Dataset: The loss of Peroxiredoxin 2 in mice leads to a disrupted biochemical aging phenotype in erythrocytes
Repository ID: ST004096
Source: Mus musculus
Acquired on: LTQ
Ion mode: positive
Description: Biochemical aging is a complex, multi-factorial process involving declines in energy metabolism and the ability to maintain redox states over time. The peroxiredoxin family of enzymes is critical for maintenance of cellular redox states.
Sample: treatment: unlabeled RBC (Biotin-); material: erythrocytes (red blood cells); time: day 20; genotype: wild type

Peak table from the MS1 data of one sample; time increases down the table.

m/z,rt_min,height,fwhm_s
411.8,0.12,1.7e4,5
370.4,0.18,1.4e4,10
329.4,0.42,1.2e4,6
394.4,0.45,3.4e4,8
150.2,0.54,4.6e4,5
138.2,0.54,3.3e4,4
163.0,0.54,3.1e4,5
179.0,0.54,2.8e4,4
162.2,0.54,1.6e4,4
370.4,0.54,1.3e4,6
166.2,0.54,6.4e4,4
139.0,0.54,5.8e4,4
149.0,0.54,5.1e4,4
234.1,0.54,4.8e4,4
135.1,0.54,4.8e4,4
136.3,0.54,2.9e4,8
299.2,0.54,1.8e4,6
194.2,0.54,1.4e4,6
164.1,0.56,3.4e4,4
120.1,0.56,2.4e4,4
278.4,0.56,1.0e4,5
394.3,0.59,2.3e4,1
239.1,0.59,1.9e4,6
221.0,0.59,1.8e4,3
237.1,0.59,1.8e4,6
289.0,0.59,1.5e4,2
356.8,0.59,1.5e4,2
440.7,0.59,1.3e4,2
508.7,0.59,1.2e4,2
388.9,0.59,1.2e4,3
128.1,0.59,1.1e4,2
144.2,0.60,2.0e4,1
255.1,0.60,1.8e4,8
141.1,0.60,1.7e4,7
379.7,0.60,1.6e4,2
260.0,0.60,1.9e4,4
158.2,0.60,1.7e4,7
417.4,0.61,7.5e4,5
446.8,0.61,7.0e4,4
298.2,0.61,5.8e4,7
245.0,0.61,3.5e4,5
173.1,0.61,3.4e4,15
430.8,0.61,3.0e4,5
650.8,0.61,2.9e4,2
886.5,0.61,2.7e4,3
311.9,0.61,1.6e4,5
844.9,0.61,1.4e4,4
634.7,0.61,1.1e4,4
514.7,0.62,6.2e4,3
818.5,0.62,4.6e4,3
935.5,0.62,1.8e4,2
599.7,0.62,1.5e4,3
708.4,0.62,1.1e4,1
746.4,0.62,4.0e4,3
868.4,0.62,3.5e4,3
902.5,0.62,3.4e4,3
884.5,0.62,2.6e4,2
226.4,0.62,2.5e4,4
681.5,0.62,2.5e4,2
444.7,0.62,2.4e4,3
952.4,0.62,2.1e4,2
498.7,0.62,1.8e4,5
571.8,0.62,1.6e4,3
775.8,0.62,1.5e4,3
624.6,0.62,1.3e4,2
335.2,0.62,1.2e4,6
589.6,0.62,1.1e4,4
750.5,0.63,7.1e4,5
666.6,0.63,6.8e4,5
594.5,0.63,4.8e4,3
768.5,0.63,4.5e4,3
684.5,0.63,3.6e4,3
900.5,0.63,2.9e4,2
882.5,0.63,2.9e4,2
748.6,0.63,2.5e4,3
547.7,0.63,2.3e4,3
858.6,0.63,2.3e4,2
874.5,0.63,2.3e4,3
741.5,0.63,2.2e4,3
600.5,0.63,2.2e4,3
832.5,0.63,2.1e4,3
791.7,0.63,2.0e4,2
655.7,0.63,1.7e4,3
950.4,0.63,1.7e4,2
972.5,0.63,1.0e4,4
598.6,0.64,8.0e4,4
632.6,0.64,7.5e4,3
648.5,0.64,7.5e4,3
496.7,0.64,7.5e4,3
834.5,0.64,7.0e4,3
732.4,0.64,6.8e4,2
480.7,0.64,6.5e4,3
798.4,0.64,6.5e4,3
664.6,0.64,6.1e4,3
442.6,0.64,5.9e4,3
866.4,0.64,5.8e4,3
428.7,0.64,5.6e4,3
548.7,0.64,5.5e4,3
784.5,0.64,5.1e4,3
177.1,0.64,4.9e4,5
